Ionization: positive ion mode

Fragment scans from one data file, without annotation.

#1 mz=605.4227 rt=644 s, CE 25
strong (>30%): 605.4225
weak (<5%): 605.2196 605.2609 605.6266

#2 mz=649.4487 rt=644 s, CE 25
strong (>30%): 649.4484
weak (<5%): 649.2208 649.6278 649.6758

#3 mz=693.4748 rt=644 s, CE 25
strong (>30%): 693.4742
medium (5-30%): 77.0535
weak (<5%): 77.0485

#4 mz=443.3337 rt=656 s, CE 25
strong (>30%): 443.3333
weak (<5%): 261.1298

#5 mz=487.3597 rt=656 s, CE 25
strong (>30%): 487.3596
weak (<5%): 305.1566

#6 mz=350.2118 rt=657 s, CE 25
strong (>30%): 350.2117
weak (<5%): 67.8601 67.9498

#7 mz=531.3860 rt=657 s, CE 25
strong (>30%): 531.3857
medium (5-30%): 59.0432
weak (<5%): 59.0399 119.0855

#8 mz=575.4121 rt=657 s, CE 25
strong (>30%): 575.4118
medium (5-30%): 63.9351
weak (<5%): 63.9314

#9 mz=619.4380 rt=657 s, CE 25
strong (>30%): 619.4377
weak (<5%): 619.2273 619.2703 619.6484

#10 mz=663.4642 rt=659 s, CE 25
strong (>30%): 663.4637
weak (<5%): 663.2305 663.2772 663.6497 663.6972

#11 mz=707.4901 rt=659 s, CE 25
strong (>30%): 707.4900
weak (<5%): 707.2336 707.2852 707.7477

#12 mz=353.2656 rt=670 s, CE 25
strong (>30%): 353.2654
weak (<5%): 67.9364 96.8858

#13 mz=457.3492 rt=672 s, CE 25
strong (>30%): 457.3492
weak (<5%): 261.1308

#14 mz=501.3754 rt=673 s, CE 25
strong (>30%): 501.3753
weak (<5%): 305.1569

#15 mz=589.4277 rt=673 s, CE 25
strong (>30%): 589.4275
weak (<5%): 89.0601

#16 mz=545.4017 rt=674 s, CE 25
strong (>30%): 545.4017
medium (5-30%): 60.6006
weak (<5%): 60.5971

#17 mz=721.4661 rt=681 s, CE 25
strong (>30%): 309.2780
medium (5-30%): 133.0858 177.1118 310.2815
weak (<5%): 111.0442 243.1220 283.1741 287.1482 331.1743 375.2006 419.2263

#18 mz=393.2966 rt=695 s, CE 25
strong (>30%): 393.2967
weak (<5%): 393.2118

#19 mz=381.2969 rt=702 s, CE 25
strong (>30%): 381.2968
weak (<5%): 67.3381 96.8867

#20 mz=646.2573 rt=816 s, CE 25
strong (>30%): 646.2570
weak (<5%): 89.0601 96.8875 309.2783

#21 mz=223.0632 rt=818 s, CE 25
strong (>30%): 223.0633
medium (5-30%): 67.9155 91.0576 207.0312
weak (<5%): 68.0155 68.0195 73.0472 84.9599 149.0231

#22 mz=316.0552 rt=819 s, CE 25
strong (>30%): 316.0553
weak (<5%): 68.0126 68.0166 68.0776 73.0473 91.0577 167.0552 251.0424 279.0454 288.0515 297.0569 301.0309 302.0596 308.0429

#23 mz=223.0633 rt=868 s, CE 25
strong (>30%): 223.0633
medium (5-30%): 84.9602 91.0577 149.0229 207.0314
weak (<5%): 73.0472 96.8854 209.0120 211.0270

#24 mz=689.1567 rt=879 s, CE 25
strong (>30%): 689.1567
weak (<5%): 89.0600 96.8845

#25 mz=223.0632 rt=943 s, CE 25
strong (>30%): 223.0632
medium (5-30%): 84.9600 91.0576 149.0231 207.0312
weak (<5%): 73.0471 96.8820 96.8845 192.9784 192.9802 209.0111 211.0267

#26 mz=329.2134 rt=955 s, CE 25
strong (>30%): 55.0185 89.0059 143.0159
medium (5-30%): 73.0289 98.9844 115.0212 161.0264
weak (<5%): 57.0705 71.0861

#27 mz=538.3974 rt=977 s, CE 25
strong (>30%): 538.3973
weak (<5%): 59.8223 96.8877

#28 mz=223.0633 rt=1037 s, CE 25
strong (>30%): 223.0633
medium (5-30%): 84.9600 91.0577 149.0231 207.0312
weak (<5%): 73.0472 192.9796 209.0115 211.0270
